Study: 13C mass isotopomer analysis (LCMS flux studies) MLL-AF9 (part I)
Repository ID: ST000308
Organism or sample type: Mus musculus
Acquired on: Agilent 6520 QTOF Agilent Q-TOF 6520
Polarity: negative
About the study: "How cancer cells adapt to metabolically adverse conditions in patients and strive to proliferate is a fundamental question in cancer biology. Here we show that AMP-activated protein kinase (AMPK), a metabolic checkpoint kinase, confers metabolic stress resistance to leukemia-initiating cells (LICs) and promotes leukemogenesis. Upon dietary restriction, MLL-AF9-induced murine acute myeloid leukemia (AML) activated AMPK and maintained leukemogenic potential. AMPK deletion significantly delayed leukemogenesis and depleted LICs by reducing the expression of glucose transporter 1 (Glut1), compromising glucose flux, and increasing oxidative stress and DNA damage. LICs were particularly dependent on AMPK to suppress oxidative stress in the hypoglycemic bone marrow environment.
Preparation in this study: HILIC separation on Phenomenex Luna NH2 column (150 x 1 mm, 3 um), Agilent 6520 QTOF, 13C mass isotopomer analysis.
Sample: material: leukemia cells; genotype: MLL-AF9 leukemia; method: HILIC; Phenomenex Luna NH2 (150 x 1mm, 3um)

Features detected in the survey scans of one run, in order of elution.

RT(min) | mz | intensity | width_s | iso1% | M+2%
18.19 | 360.969 | 1.6e3 | 11 | - | -
18.21 | 160.841 | 2.6e3 | 65 | - | -
18.21 | 378.947 | 2.5e3 | 9 | - | -
18.22 | 389.126 | 1.6e3 | 7 | - | -
18.22 | 443.132 | 1.4e3 | 5 | - | -
18.26 | 659.307 | 1.4e3 | 10 | 51 | -
18.26 | 463.995 | 1.3e3 | 6 | - | -
18.27 | 501.264 | 1.8e3 | 96 | - | -
18.27 | 288.066 | 1.2e3 | 97 | - | -
18.29 | 479.970 | 2.4e3 | 11 | 27 | -
18.31 | 652.047 | 3.2e3 | 10 | 25 | -
18.31 | 515.950 | 1.6e3 | 7 | - | -
18.31 | 248.042 | 1.3e3 | 87 | - | -
18.32 | 442.125 | 1.6e3 | 15 | - | -
18.32 | 325.518 | 1.6e3 | 9 | - | -
18.32 | 444.236 | 1.5e3 | 64 | - | -
18.32 | 317.096 | 1.3e3 | 43 | - | -
18.36 | 327.025 | 1.4e3 | 9 | - | -
18.36 | 329.090 | 1.4e3 | 11 | - | -
18.37 | 207.068 | 2.6e3 | 148 | - | -
18.37 | 443.132 | 1.5e3 | 15 | - | -
18.39 | 390.128 | 1.2e3 | 15 | - | -
18.41 | 766.105 | 2.9e3 | 22 | 27 | -
18.41 | 442.130 | 1.2e3 | 9 | - | -
18.41 | 423.094 | 1.2e3 | 49 | - | -
18.44 | 382.549 | 2.0e3 | 17 | - | -
18.44 | 307.078 | 1.4e3 | 45 | - | -
18.44 | 804.060 | 1.3e3 | 25 | 41 | -
18.46 | 304.062 | 1.4e3 | 63 | - | -
18.47 | 121.030 | 1.2e3 | 19 | - | -
18.49 | 389.120 | 1.5e3 | 28 | - | -
18.49 | 500.656 | 1.2e3 | 16 | - | -
18.51 | 347.092 | 1.5e3 | 18 | - | -
18.52 | 195.808 | 1.5e3 | 15 | - | -
18.52 | 214.910 | 1.4e3 | 9 | - | -
18.54 | 132.937 | 1.3e3 | 35 | - | -
18.56 | 197.807 | 2.0e3 | 31 | - | -
18.56 | 819.992 | 1.4e3 | 8 | - | -
18.57 | 371.536 | 4.7e3 | 9 | - | -
18.57 | 782.038 | 2.7e3 | 10 | 32 | 21
18.57 | 331.104 | 2.3e3 | 104 | - | -
18.57 | 402.010 | 2.2e3 | 8 | - | -
18.59 | 519.931 | 3.7e3 | 10 | - | -
18.59 | 344.031 | 1.3e3 | 40 | - | -
18.59 | 292.887 | 1.2e3 | 10 | - | -
18.71 | 504.941 | 2.6e3 | 12 | - | -
18.71 | 347.085 | 1.5e3 | 11 | - | -
18.71 | 486.972 | 1.4e3 | 11 | - | -
18.71 | 263.005 | 1.2e3 | 21 | - | -
18.72 | 558.872 | 2.4e3 | 14 | 22 | 29
18.72 | 542.902 | 1.9e3 | 13 | - | -
18.72 | 485.972 | 1.9e3 | 6 | - | -
18.72 | 531.280 | 1.2e3 | 11 | - | -
18.74 | 402.992 | 5.4e3 | 12 | 22 | 15
18.74 | 485.967 | 1.8e3 | 11 | - | -
18.74 | 524.929 | 1.2e3 | 11 | - | -
18.76 | 158.924 | 4.8e3 | 12 | - | -
18.76 | 657.830 | 2.2e3 | 13 | - | -
18.77 | 509.999 | 3.6e3 | 13 | 24 | -
18.77 | 408.009 | 3.4e3 | 11 | 21 | -
18.77 | 547.949 | 2.8e3 | 13 | 30 | -
18.77 | 346.059 | 2.5e3 | 11 | - | -
18.77 | 134.046 | 1.6e3 | 12 | - | -
18.77 | 217.003 | 1.3e3 | 38 | - | -
18.79 | 617.874 | 4.7e3 | 12 | 20 | 56
18.79 | 603.904 | 2.7e3 | 14 | 26 | 24
18.79 | 601.897 | 2.3e3 | 12 | - | -
18.79 | 563.932 | 1.6e3 | 13 | 48 | -
18.79 | 641.876 | 1.2e3 | 8 | - | -
18.79 | 448.001 | 1.2e3 | 16 | - | -
18.81 | 639.856 | 2.3e3 | 13 | 28 | -
18.82 | 655.830 | 3.0e3 | 15 | - | -
18.86 | 463.971 | 2.6e3 | 11 | 20 | -
18.86 | 347.090 | 1.4e3 | 12 | - | -
18.91 | 382.549 | 1.7e3 | 17 | 39 | -
18.91 | 866.123 | 1.5e3 | 11 | 47 | -
18.92 | 329.089 | 1.6e3 | 23 | - | -
18.92 | 261.054 | 1.3e3 | 46 | - | -
18.97 | 358.155 | 1.3e3 | 80 | - | -
18.99 | 444.238 | 1.8e3 | 86 | - | -
18.99 | 471.256 | 1.2e3 | 68 | - | -
19.02 | 141.016 | 2.2e3 | 86 | - | -
19.02 | 472.248 | 2.1e3 | 90 | - | -
19.02 | 486.248 | 1.6e3 | 64 | - | -
19.02 | 527.277 | 1.2e3 | 91 | - | -
19.04 | 470.255 | 3.7e3 | 183 | - | -
19.04 | 317.098 | 1.2e3 | 18 | - | -
19.06 | 529.287 | 2.1e3 | 131 | - | -
19.06 | 59.014 | 2.0e3 | 123 | - | -
19.07 | 389.123 | 1.5e3 | 22 | - | -
19.07 | 444.236 | 1.3e3 | 27 | - | -
19.07 | 337.897 | 1.2e3 | 12 | - | -
19.09 | 513.295 | 2.6e3 | 189 | - | -
19.09 | 515.283 | 2.4e3 | 189 | - | -
19.09 | 471.258 | 1.3e3 | 12 | - | -
19.14 | 489.274 | 2.0e3 | 192 | - | -
19.14 | 317.094 | 1.5e3 | 17 | - | -
19.14 | 347.089 | 1.4e3 | 62 | - | -
19.16 | 499.279 | 1.5e3 | 88 | - | -
19.16 | 344.032 | 1.4e3 | 74 | - | -
19.16 | 423.094 | 1.2e3 | 73 | - | -
19.17 | 195.809 | 1.8e3 | 161 | - | -
19.17 | 486.249 | 1.6e3 | 54 | - | -
19.17 | 276.050 | 1.3e3 | 14 | - | -
19.17 | 248.885 | 1.3e3 | 33 | - | -
19.17 | 335.900 | 1.2e3 | 105 | - | -
19.19 | 110.898 | 3.8e3 | 112 | - | -
19.19 | 249.030 | 2.5e3 | 11 | - | -
19.19 | 458.221 | 1.3e3 | 68 | - | -
19.19 | 471.255 | 1.2e3 | 18 | - | -
19.21 | 331.100 | 2.3e3 | 12 | - | -
19.22 | 271.156 | 2.2e3 | 108 | 30 | -
19.24 | 112.895 | 2.3e3 | 128 | - | -
19.24 | 307.077 | 1.2e3 | 12 | - | -
19.26 | 258.763 | 1.3e3 | 53 | - | -
19.26 | 171.138 | 1.3e3 | 82 | - | -
19.29 | 460.229 | 1.3e3 | 76 | - | -
19.31 | 132.937 | 1.6e3 | 119 | - | -
19.32 | 156.943 | 1.7e3 | 71 | - | -
19.34 | 335.903 | 1.2e3 | 27 | - | -
19.34 | 334.693 | 1.2e3 | 27 | - | -
19.37 | 108.901 | 2.8e3 | 101 | - | -
19.41 | 143.106 | 1.8e3 | 150 | - | -
19.41 | 531.284 | 1.3e3 | 34 | - | -
19.42 | 331.104 | 2.0e3 | 45 | - | -
19.44 | 487.280 | 3.4e3 | 233 | - | -
19.47 | 501.265 | 1.6e3 | 89 | - | -
19.47 | 317.098 | 1.5e3 | 19 | - | -
19.49 | 472.249 | 2.0e3 | 106 | - | -
19.51 | 331.917 | 2.2e3 | 75 | - | -
19.51 | 311.913 | 1.3e3 | 7 | - | -
19.52 | 503.273 | 2.4e3 | 155 | 33 | -
19.52 | 330.080 | 1.5e3 | 75 | - | -
19.52 | 192.955 | 1.2e3 | 40 | - | -
19.54 | 521.982 | 4.9e3 | 11 | 19 | 9
19.54 | 199.803 | 1.2e3 | 49 | - | -
19.56 | 559.937 | 2.1e3 | 12 | - | -
19.56 | 246.888 | 2.1e3 | 77 | - | -
19.56 | 307.078 | 1.2e3 | 16 | - | -
19.57 | 261.057 | 1.2e3 | 20 | - | -
19.59 | 249.032 | 3.2e3 | 87 | - | -
19.59 | 248.884 | 1.3e3 | 42 | - | -
19.61 | 235.178 | 1.8e3 | 16 | - | -
19.62 | 690.167 | 1.3e3 | 110 | - | -
19.64 | 92.928 | 1.4e3 | 96 | - | -
19.66 | 288.066 | 1.2e3 | 16 | - | -
19.67 | 156.988 | 1.3e3 | 51 | - | -
19.69 | 488.270 | 1.4e3 | 106 | - | -
19.69 | 471.258 | 1.4e3 | 51 | - | -
19.69 | 270.933 | 1.3e3 | 91 | - | -
19.71 | 192.901 | 1.4e3 | 94 | - | -
19.71 | 270.881 | 1.2e3 | 69 | - | -
19.72 | 388.130 | 2.1e3 | 166 | - | -
19.72 | 283.263 | 2.0e3 | 73 | - | -
19.72 | 337.896 | 1.5e3 | 36 | - | -
19.72 | 488.266 | 1.3e3 | 13 | - | -
19.72 | 332.695 | 1.3e3 | 53 | - | -
19.76 | 389.122 | 1.3e3 | 14 | - | -
19.77 | 317.092 | 1.3e3 | 15 | - | -
19.81 | 173.956 | 3.8e3 | 152 | - | -
19.81 | 198.953 | 1.5e3 | 69 | - | -
19.81 | 332.696 | 1.3e3 | 34 | - | -
19.84 | 217.004 | 1.5e3 | 12 | - | -
19.84 | 335.903 | 1.3e3 | 7 | - | -
19.91 | 311.910 | 1.8e3 | 25 | - | -
19.92 | 388.132 | 1.5e3 | 11 | - | -
19.97 | 255.230 | 2.4e3 | 7 | 26 | -
20.04 | 311.911 | 1.7e3 | 7 | - | -
20.11 | 331.919 | 1.8e3 | 7 | - | -
20.11 | 219.843 | 1.5e3 | 93 | - | -
20.17 | 345.089 | 2.2e3 | 129 | - | -
20.19 | 329.091 | 1.5e3 | 90 | - | -
20.21 | 248.887 | 1.2e3 | 37 | - | -
20.26 | 331.102 | 1.7e3 | 26 | - | -
20.26 | 672.221 | 1.2e3 | 42 | - | -
20.32 | 209.933 | 1.2e3 | 38 | - | -
20.34 | 233.923 | 2.9e3 | 79 | - | -
20.36 | 444.237 | 1.3e3 | 54 | - | -
20.41 | 306.855 | 1.2e3 | 87 | - | -
20.44 | 171.138 | 1.3e3 | 45 | - | -
20.51 | 271.156 | 1.4e3 | 31 | - | -
20.51 | 115.075 | 1.4e3 | 40 | - | -
20.52 | 197.807 | 2.0e3 | 101 | - | -
20.52 | 198.953 | 1.9e3 | 47 | - | -
20.52 | 338.896 | 1.6e3 | 45 | - | -
20.56 | 501.263 | 1.4e3 | 64 | - | -
20.57 | 162.837 | 2.3e3 | 141 | - | -
20.57 | 335.901 | 2.0e3 | 68 | - | -
20.57 | 219.844 | 1.2e3 | 22 | - | -
20.62 | 358.155 | 1.2e3 | 39 | - | -
20.67 | 263.004 | 1.5e3 | 26 | - | -
20.69 | 270.880 | 1.2e3 | 28 | - | -
20.76 | 388.132 | 1.4e3 | 10 | - | -
20.77 | 331.102 | 1.4e3 | 34 | - | -
20.81 | 331.097 | 1.3e3 | 17 | - | -
20.87 | 219.843 | 1.5e3 | 23 | - | -
20.89 | 155.946 | 2.5e3 | 163 | - | -
20.89 | 388.128 | 1.5e3 | 39 | - | -
20.89 | 672.220 | 1.2e3 | 98 | - | -
20.92 | 134.894 | 1.6e3 | 70 | - | -
